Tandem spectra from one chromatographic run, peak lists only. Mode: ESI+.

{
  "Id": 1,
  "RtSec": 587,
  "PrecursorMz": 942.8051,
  "ions": [[201.164, 6], [203.180, 5], [267.208, 6], [269.227, 5], [285.221, 9], [287.236, 5], [335.257, 5], [337.273, 18], [595.475, 5], [597.485, 86], [605.548, 18], [621.483, 100], [623.501, 87], [625.514, 9], [645.487, 38], [647.495, 35], [907.773, 39], [925.724, 51], [939.722, 7]]
}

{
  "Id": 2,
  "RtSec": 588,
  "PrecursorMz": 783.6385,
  "ions": [[59.063, 6], [184.074, 16], [185.076, 2], [541.410, 1], [600.506, 1], [693.580, 1], [724.498, 2], [766.638, 1], [781.045, 1], [781.095, 1], [783.638, 100]]
}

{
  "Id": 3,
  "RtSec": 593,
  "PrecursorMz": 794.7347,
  "ions": [[493.422, 22], [494.427, 65], [495.433, 90], [496.443, 74], [497.444, 67], [519.436, 21], [520.440, 64], [521.446, 89], [522.456, 50], [523.462, 62], [547.472, 16], [548.473, 64], [549.476, 83], [550.488, 22], [551.489, 24], [575.501, 14], [576.504, 67], [577.507, 100], [579.520, 4], [604.537, 9], [605.536, 22], [777.688, 10]]
}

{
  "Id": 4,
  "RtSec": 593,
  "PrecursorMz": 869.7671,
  "ions": [[261.222, 7], [337.271, 5], [547.471, 3], [548.473, 6], [569.453, 4], [570.455, 9], [571.469, 37], [572.473, 73], [573.485, 54], [574.489, 100], [575.497, 9], [576.502, 16], [595.469, 9], [596.472, 25], [597.486, 28], [598.488, 64], [599.496, 10], [600.503, 22], [602.518, 4], [834.700, 11], [852.712, 89], [866.943, 5]]
}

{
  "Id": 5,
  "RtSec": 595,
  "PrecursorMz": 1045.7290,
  "ions": [[116.969, 3], [134.978, 1], [195.036, 83], [792.716, 1], [809.652, 1], [818.722, 1], [823.677, 1], [899.741, 1], [1045.730, 100]]
}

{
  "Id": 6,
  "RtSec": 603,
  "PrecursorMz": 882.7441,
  "ions": [[197.081, 5], [198.084, 2], [262.253, 1], [337.272, 1], [549.484, 2], [561.484, 16], [563.506, 2], [583.469, 2], [584.576, 2], [585.485, 8], [587.501, 5], [589.515, 2], [595.466, 1], [597.486, 4], [599.499, 2], [601.515, 2], [611.501, 2], [623.500, 4], [847.699, 2], [864.810, 11], [865.712, 13], [882.746, 100]]
}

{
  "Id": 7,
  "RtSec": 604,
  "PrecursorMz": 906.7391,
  "ions": [[184.074, 1], [262.253, 1], [313.275, 1], [549.483, 2], [559.462, 1], [561.486, 11], [573.478, 3], [575.501, 3], [584.572, 2], [585.483, 2], [586.580, 1], [587.499, 1], [597.490, 1], [605.539, 1], [609.489, 2], [621.482, 2], [647.499, 3], [649.516, 2], [824.678, 1], [888.815, 14], [889.725, 3], [906.742, 100]]
}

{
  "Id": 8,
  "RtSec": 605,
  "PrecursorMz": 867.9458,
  "ions": [[535.467, 100], [547.480, 27], [552.493, 17], [561.487, 43], [563.828, 17], [564.788, 44], [572.489, 16], [573.481, 87], [575.517, 27], [577.507, 19], [578.517, 55], [579.543, 31], [580.524, 71], [587.508, 26], [589.518, 16], [594.502, 19], [601.498, 24], [607.567, 32], [608.582, 20], [611.867, 18], [850.709, 14], [850.758, 50]]
}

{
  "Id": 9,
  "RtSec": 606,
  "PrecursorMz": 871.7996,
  "ions": [[243.211, 5], [261.222, 12], [262.225, 6], [263.237, 5], [313.274, 6], [337.274, 7], [571.470, 14], [572.473, 27], [573.485, 67], [574.487, 93], [575.500, 70], [576.503, 94], [578.521, 7], [597.485, 54], [598.488, 88], [599.501, 29], [600.503, 60], [601.516, 5], [602.518, 12], [836.715, 18], [854.725, 100], [868.950, 8]]
}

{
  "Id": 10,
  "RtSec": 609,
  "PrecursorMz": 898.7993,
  "ions": [[339.287, 3], [550.487, 4], [574.487, 4], [575.497, 11], [576.504, 20], [577.506, 20], [597.485, 11], [598.489, 38], [599.495, 66], [600.504, 80], [601.509, 100], [602.519, 44], [603.523, 50], [604.534, 4], [605.538, 4], [624.503, 7], [625.508, 10], [626.520, 5], [627.521, 7], [863.733, 10], [881.746, 100], [895.887, 5]]
}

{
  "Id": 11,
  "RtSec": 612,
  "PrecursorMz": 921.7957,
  "ions": [[311.236, 6], [312.241, 3], [313.271, 7], [314.276, 3], [337.272, 3], [573.484, 3], [574.487, 5], [575.499, 64], [576.503, 100], [599.499, 16], [600.503, 33], [601.514, 4], [602.516, 8], [622.484, 6], [623.496, 13], [624.502, 27], [626.520, 4], [647.497, 12], [648.503, 32], [650.515, 4], [903.831, 3], [904.740, 36]]
}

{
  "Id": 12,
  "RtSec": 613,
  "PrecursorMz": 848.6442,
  "ions": [[263.237, 3], [547.470, 19], [548.473, 56], [549.479, 85], [550.488, 100], [551.492, 98], [552.503, 6], [553.506, 6], [573.484, 20], [574.488, 74], [575.493, 97], [576.504, 63], [577.506, 72], [578.516, 4], [579.520, 5], [601.514, 12], [602.519, 47], [603.523, 62], [605.537, 3], [813.717, 6], [831.730, 32], [846.027, 5]]
}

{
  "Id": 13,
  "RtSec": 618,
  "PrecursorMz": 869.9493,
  "ions": [[184.073, 7], [250.253, 15], [524.469, 15], [535.464, 51], [537.473, 43], [537.497, 45], [547.474, 13], [549.488, 36], [554.498, 9], [561.496, 100], [563.502, 33], [563.533, 8], [572.548, 11], [572.574, 73], [573.487, 24], [574.507, 15], [575.500, 94], [589.517, 36], [596.555, 9], [811.613, 11], [834.576, 11], [852.824, 37]]
}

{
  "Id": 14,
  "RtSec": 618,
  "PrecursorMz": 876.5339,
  "ions": [[59.064, 5], [263.234, 5], [314.279, 4], [574.488, 11], [575.492, 32], [576.502, 55], [577.505, 88], [578.512, 100], [579.517, 63], [580.523, 30], [581.530, 11], [600.506, 15], [601.505, 44], [602.510, 81], [603.514, 56], [604.529, 14], [605.526, 10], [840.746, 4], [841.728, 5], [858.743, 11], [858.786, 4], [859.749, 52]]
}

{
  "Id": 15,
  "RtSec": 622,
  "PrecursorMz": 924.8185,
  "ions": [[289.253, 4], [313.262, 7], [315.269, 7], [339.289, 6], [575.502, 57], [577.516, 28], [578.520, 14], [579.522, 14], [599.500, 14], [601.517, 64], [603.530, 21], [623.501, 4], [624.505, 4], [625.516, 90], [627.532, 90], [629.546, 10], [650.518, 4], [651.531, 65], [653.548, 9], [889.758, 10], [907.770, 100], [921.822, 6]]
}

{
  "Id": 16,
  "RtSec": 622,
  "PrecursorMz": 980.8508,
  "ions": [[100.113, 7], [184.072, 1], [575.498, 1], [576.506, 1], [578.510, 1], [600.510, 1], [601.504, 1], [602.520, 2], [611.461, 1], [625.516, 1], [626.519, 1], [638.473, 1], [640.495, 1], [786.596, 15], [822.757, 1], [920.713, 1], [945.771, 1], [945.813, 1], [962.886, 1], [963.790, 3], [963.882, 1], [980.857, 100]]
}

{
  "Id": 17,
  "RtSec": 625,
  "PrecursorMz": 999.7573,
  "ions": [[100.113, 2], [116.966, 2], [143.118, 1], [195.036, 92], [575.493, 4], [576.505, 1], [577.511, 3], [601.521, 5], [652.544, 2], [653.534, 3], [654.541, 2], [654.556, 1], [657.472, 2], [853.730, 3], [854.706, 1], [879.730, 5], [939.693, 4], [939.746, 12], [957.757, 4], [982.679, 7], [982.713, 2], [999.752, 100]]
}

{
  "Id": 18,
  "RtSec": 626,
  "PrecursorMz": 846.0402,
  "ions": [[184.069, 6], [252.265, 7], [544.481, 42], [546.542, 21], [546.568, 51], [548.470, 52], [548.575, 31], [549.485, 21], [572.460, 64], [576.639, 21], [600.498, 33], [787.615, 100], [787.687, 25], [828.798, 96], [828.833, 77]]
}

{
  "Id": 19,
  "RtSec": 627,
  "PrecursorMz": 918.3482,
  "ions": [[611.899, 4], [612.883, 30], [613.887, 100], [614.896, 30], [615.894, 2], [915.396, 3], [918.344, 64]]
}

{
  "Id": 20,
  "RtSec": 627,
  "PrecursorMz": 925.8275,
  "ions": [[203.179, 6], [269.225, 6], [287.236, 9], [288.239, 4], [339.289, 7], [340.291, 4], [577.515, 13], [578.518, 22], [602.518, 6], [603.532, 57], [604.536, 100], [606.550, 4], [623.500, 8], [624.503, 18], [625.514, 21], [626.519, 45], [627.532, 10], [628.535, 21], [651.529, 8], [652.534, 20], [890.762, 4], [908.773, 52]]
}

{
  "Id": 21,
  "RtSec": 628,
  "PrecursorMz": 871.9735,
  "ions": [[184.072, 22], [265.274, 18], [551.519, 51], [552.511, 8], [572.565, 90], [572.586, 86], [574.487, 69], [574.570, 17], [575.482, 26], [575.510, 26], [576.489, 9], [576.510, 73], [598.499, 88], [598.588, 40], [599.495, 26], [600.489, 18], [600.603, 44], [601.511, 9], [813.607, 72], [854.805, 32], [854.830, 100]]
}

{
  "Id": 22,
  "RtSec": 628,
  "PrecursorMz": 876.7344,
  "ions": [[263.236, 4], [264.239, 3], [265.250, 3], [266.255, 2], [313.272, 2], [314.277, 2], [339.287, 2], [340.291, 2], [574.486, 2], [575.499, 39], [576.502, 90], [577.506, 100], [578.517, 86], [579.521, 82], [601.515, 32], [602.517, 94], [603.521, 99], [604.534, 10], [605.537, 12], [841.746, 5], [859.760, 33], [873.970, 6]]
}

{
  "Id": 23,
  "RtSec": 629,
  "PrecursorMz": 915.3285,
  "ions": [[601.512, 1], [609.863, 6], [610.870, 65], [611.876, 67], [612.883, 43], [613.888, 16], [614.893, 2], [896.864, 1], [912.388, 1], [915.327, 100]]
}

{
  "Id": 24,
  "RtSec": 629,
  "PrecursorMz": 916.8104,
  "ions": [[59.063, 11], [610.867, 5], [611.876, 53], [612.882, 100], [613.888, 46], [614.892, 4], [916.808, 72]]
}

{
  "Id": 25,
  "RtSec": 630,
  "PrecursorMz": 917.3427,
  "ions": [[610.887, 2], [611.876, 17], [612.880, 100], [613.888, 74], [614.892, 10], [914.398, 2], [917.337, 91]]
}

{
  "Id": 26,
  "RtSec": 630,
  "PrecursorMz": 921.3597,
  "ions": [[611.884, 1], [612.881, 2], [613.888, 6], [614.891, 20], [615.895, 33], [616.897, 29], [617.901, 1], [921.351, 100]]
}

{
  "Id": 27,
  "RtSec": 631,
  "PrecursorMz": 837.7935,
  "ions": [[369.347, 1], [524.474, 1], [535.472, 2], [536.473, 4], [537.486, 35], [538.489, 69], [549.487, 7], [550.489, 16], [551.504, 9], [552.504, 20], [563.500, 48], [564.504, 100], [565.512, 4], [566.519, 9], [577.516, 25], [578.520, 55], [591.533, 4], [592.533, 10], [820.742, 2], [835.078, 2]]
}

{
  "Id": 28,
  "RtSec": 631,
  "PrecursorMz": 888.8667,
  "ions": [[263.237, 2], [265.253, 2], [327.288, 1], [339.289, 2], [563.504, 1], [575.499, 8], [577.513, 2], [587.499, 1], [589.515, 100], [591.531, 62], [601.516, 63], [603.531, 40], [615.530, 9], [617.547, 2], [629.544, 1], [853.762, 2], [871.769, 13], [885.939, 2]]
}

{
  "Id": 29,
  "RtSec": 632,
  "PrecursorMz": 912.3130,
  "ions": [[264.269, 1], [589.513, 1], [591.533, 4], [606.841, 2], [607.852, 21], [608.855, 28], [609.864, 22], [610.867, 16], [611.874, 11], [612.882, 6], [613.518, 1], [613.889, 2], [614.625, 1], [625.516, 1], [894.861, 5], [895.762, 1], [906.752, 2], [912.309, 100]]
}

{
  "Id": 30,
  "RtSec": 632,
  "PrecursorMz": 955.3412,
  "ions": [[59.063, 5], [577.504, 2], [579.521, 1], [604.537, 2], [607.573, 1], [627.539, 1], [649.506, 1], [653.534, 2], [655.549, 2], [656.578, 2], [657.594, 1], [671.493, 1], [761.566, 4], [761.593, 3], [920.873, 2], [923.300, 5], [937.790, 4], [937.821, 2], [937.880, 3], [938.814, 2], [938.877, 3], [955.349, 100]]
}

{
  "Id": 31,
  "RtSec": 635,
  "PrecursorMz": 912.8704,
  "ions": [[264.269, 25], [544.508, 7], [565.515, 9], [589.519, 7], [591.532, 54], [599.501, 6], [608.859, 7], [609.867, 8], [610.873, 7], [611.878, 5], [612.606, 5], [613.517, 16], [614.623, 22], [615.528, 13], [625.517, 15], [627.534, 5], [630.616, 21], [632.631, 90], [639.533, 6], [830.724, 6], [894.860, 100], [895.771, 22]]
}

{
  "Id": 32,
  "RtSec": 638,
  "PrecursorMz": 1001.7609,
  "ions": [[116.966, 2], [126.097, 2], [143.118, 5], [195.037, 62], [577.509, 10], [578.515, 3], [603.531, 11], [604.530, 2], [615.533, 2], [617.533, 2], [633.474, 2], [807.569, 2], [855.725, 3], [881.733, 5], [881.774, 2], [883.732, 4], [915.707, 2], [941.754, 24], [959.733, 2], [959.771, 4], [984.707, 11], [1001.766, 100]]
}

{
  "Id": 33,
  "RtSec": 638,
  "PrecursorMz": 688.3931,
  "ions": [[124.004, 3], [203.180, 12], [369.353, 100]]
}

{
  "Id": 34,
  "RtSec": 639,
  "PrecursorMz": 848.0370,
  "ions": [[548.471, 65], [549.475, 6], [550.481, 74], [573.483, 6], [573.500, 12], [574.490, 12], [574.505, 24], [574.619, 9], [575.513, 48], [576.485, 6], [576.507, 100], [602.514, 19], [830.835, 22]]
}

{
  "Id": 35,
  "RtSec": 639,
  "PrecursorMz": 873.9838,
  "ions": [[552.515, 7], [573.476, 12], [573.491, 16], [574.484, 17], [574.512, 13], [574.586, 39], [575.501, 86], [576.502, 100], [576.603, 36], [577.520, 28], [578.515, 26], [599.495, 36], [600.497, 61], [600.531, 19], [601.517, 36], [602.524, 27], [838.722, 7], [855.710, 11], [855.748, 36], [856.746, 67], [856.851, 32], [870.943, 11]]
}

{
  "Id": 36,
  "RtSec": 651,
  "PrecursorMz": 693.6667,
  "ions": [[135.117, 2], [147.117, 2], [149.133, 1], [161.133, 3], [175.148, 1], [215.179, 1], [233.228, 1], [243.210, 2], [244.214, 1], [257.226, 1], [259.243, 1], [287.274, 1], [369.351, 78], [370.355, 100], [676.605, 1]]
}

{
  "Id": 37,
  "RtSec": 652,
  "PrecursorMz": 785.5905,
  "ions": [[184.073, 19], [185.072, 2], [195.028, 1], [725.553, 1], [767.654, 1], [768.614, 1], [783.069, 1], [785.582, 100]]
}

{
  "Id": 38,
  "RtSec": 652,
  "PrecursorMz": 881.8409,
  "ions": [[551.502, 10], [552.505, 17], [577.514, 10], [578.518, 48], [579.524, 87], [580.531, 100], [581.539, 75], [582.541, 53], [605.549, 8], [606.551, 39], [607.555, 96], [608.560, 96], [864.798, 4]]
}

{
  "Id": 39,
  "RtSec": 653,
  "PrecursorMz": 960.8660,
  "ions": [[100.113, 32], [265.248, 7], [267.270, 6], [369.352, 6], [415.353, 13], [575.485, 9], [577.513, 30], [603.531, 83], [605.545, 86], [607.562, 33], [631.565, 32], [645.517, 15], [661.589, 7], [673.511, 21], [675.533, 6], [691.524, 6], [737.638, 81], [887.752, 7], [925.775, 22], [925.911, 7], [942.915, 10], [943.799, 100]]
}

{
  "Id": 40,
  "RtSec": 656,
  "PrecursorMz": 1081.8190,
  "ions": [[116.968, 2], [152.995, 1], [184.074, 4], [195.036, 83], [370.350, 1], [579.536, 3], [797.693, 4], [866.789, 2], [866.840, 2], [867.790, 1], [867.817, 1], [867.847, 2], [887.740, 11], [887.767, 3], [986.736, 1], [1021.726, 1], [1081.829, 100]]
}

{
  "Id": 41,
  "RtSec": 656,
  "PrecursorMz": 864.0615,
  "ions": [[308.306, 6], [313.272, 3], [563.500, 5], [563.539, 40], [564.486, 12], [564.539, 78], [566.514, 3], [576.505, 3], [577.511, 17], [578.518, 29], [579.508, 2], [579.533, 6], [589.556, 52], [590.561, 100], [605.531, 11], [846.748, 4], [846.790, 20], [846.837, 12], [861.081, 5]]
}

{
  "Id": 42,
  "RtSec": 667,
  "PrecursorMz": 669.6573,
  "ions": [[135.116, 1], [147.117, 2], [149.131, 1], [161.132, 2], [175.147, 1], [243.210, 2], [244.214, 1], [369.351, 68], [370.355, 100]]
}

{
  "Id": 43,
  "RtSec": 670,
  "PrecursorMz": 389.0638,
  "ions": [[116.968, 26], [134.978, 4], [152.991, 2], [195.036, 100], [329.005, 1], [371.053, 19], [389.064, 6]]
}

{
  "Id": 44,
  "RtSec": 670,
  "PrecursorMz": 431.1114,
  "ions": [[116.968, 14], [134.978, 3], [152.988, 1], [195.035, 61], [237.082, 100], [431.110, 9]]
}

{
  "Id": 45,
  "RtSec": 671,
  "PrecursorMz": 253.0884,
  "ions": [[59.064, 40], [88.938, 3], [114.952, 3], [116.968, 63], [134.979, 4], [152.989, 3], [193.002, 1], [195.036, 100], [253.089, 13]]
}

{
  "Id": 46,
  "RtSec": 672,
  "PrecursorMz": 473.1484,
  "ions": [[59.063, 4], [116.970, 14], [134.979, 6], [195.037, 91], [195.062, 2], [201.053, 2], [237.084, 100], [279.091, 39], [293.180, 3], [473.155, 26]]
}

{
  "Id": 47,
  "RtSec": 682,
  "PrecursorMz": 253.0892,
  "ions": [[59.063, 44], [88.937, 2], [114.951, 2], [116.969, 67], [134.979, 5], [152.990, 2], [193.003, 1], [195.036, 100], [253.088, 9]]
}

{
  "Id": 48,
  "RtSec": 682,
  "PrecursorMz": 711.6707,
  "ions": [[59.062, 17], [59.072, 2], [121.104, 2], [693.642, 8], [693.664, 8], [711.670, 100]]
}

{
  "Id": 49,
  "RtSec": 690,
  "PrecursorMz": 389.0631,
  "ions": [[116.969, 24], [134.979, 4], [152.989, 2], [195.036, 100], [329.008, 1], [371.054, 20], [389.065, 7]]
}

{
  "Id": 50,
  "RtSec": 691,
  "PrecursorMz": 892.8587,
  "ions": [[323.103, 1], [369.354, 2], [549.490, 3], [551.512, 2], [563.537, 3], [565.556, 1], [575.382, 1], [577.515, 10], [591.572, 20], [593.583, 64], [605.547, 5], [619.599, 74], [621.612, 8], [647.633, 12], [827.656, 6], [834.611, 3], [845.641, 1], [845.672, 5], [857.702, 7], [875.788, 1], [875.836, 16], [892.857, 100]]
}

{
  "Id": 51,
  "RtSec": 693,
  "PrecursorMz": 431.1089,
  "ions": [[116.968, 12], [134.980, 3], [152.989, 2], [195.036, 64], [237.082, 100], [431.112, 9]]
}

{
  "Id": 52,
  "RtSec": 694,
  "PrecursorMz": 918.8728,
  "ions": [[369.346, 5], [547.471, 1], [549.481, 1], [575.502, 13], [577.508, 2], [591.566, 1], [603.528, 2], [614.896, 1], [617.588, 4], [619.600, 33], [621.617, 38], [621.654, 1], [645.615, 65], [647.633, 13], [673.635, 4], [673.659, 2], [833.604, 1], [836.614, 1], [836.652, 1], [900.882, 1], [901.852, 9], [918.875, 100]]
}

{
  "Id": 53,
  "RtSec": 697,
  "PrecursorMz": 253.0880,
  "ions": [[59.064, 43], [88.938, 2], [114.953, 3], [116.969, 67], [134.979, 5], [152.990, 3], [195.036, 100], [253.090, 11]]
}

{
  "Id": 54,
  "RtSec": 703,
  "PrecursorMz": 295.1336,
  "ions": [[59.063, 1], [116.968, 41], [134.978, 6], [152.989, 1], [195.036, 83], [196.038, 2], [237.083, 100], [295.138, 4]]
}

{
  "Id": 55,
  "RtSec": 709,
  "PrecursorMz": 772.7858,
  "ions": [[83.086, 1], [97.102, 3], [111.117, 3], [125.133, 3], [139.149, 2], [184.074, 11], [279.231, 4], [298.276, 4], [405.376, 1], [473.512, 2], [475.473, 1], [475.522, 43], [492.549, 7], [501.545, 2], [503.477, 1], [517.493, 1], [545.526, 1], [571.613, 2], [643.637, 3], [671.681, 1], [755.758, 80], [772.787, 100]]
}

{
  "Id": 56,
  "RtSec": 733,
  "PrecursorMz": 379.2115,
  "ions": [[76.041, 4], [81.072, 2], [95.086, 3], [109.102, 3], [121.102, 3], [135.117, 3], [145.101, 2], [149.024, 4], [185.117, 2], [195.036, 3], [215.179, 6], [217.018, 33], [233.190, 11], [251.200, 27], [269.210, 4], [275.072, 4], [280.227, 7], [308.222, 24], [318.986, 5], [326.232, 100], [344.242, 26], [362.253, 95]]
}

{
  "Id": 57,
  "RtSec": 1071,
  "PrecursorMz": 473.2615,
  "ions": [[59.065, 59], [116.967, 17], [195.036, 100], [201.046, 13], [237.087, 41], [279.098, 89]]
}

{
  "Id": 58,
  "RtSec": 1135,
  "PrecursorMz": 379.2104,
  "ions": [[149.023, 46], [172.942, 8], [196.942, 11], [214.953, 100], [232.964, 19], [251.198, 12], [256.962, 33], [256.997, 8], [258.948, 12], [258.964, 26], [274.898, 8], [274.976, 19], [275.005, 11], [276.962, 9], [280.096, 9], [308.223, 9], [318.970, 8], [326.223, 15], [326.241, 16], [336.982, 7], [344.242, 20], [362.255, 40]]
}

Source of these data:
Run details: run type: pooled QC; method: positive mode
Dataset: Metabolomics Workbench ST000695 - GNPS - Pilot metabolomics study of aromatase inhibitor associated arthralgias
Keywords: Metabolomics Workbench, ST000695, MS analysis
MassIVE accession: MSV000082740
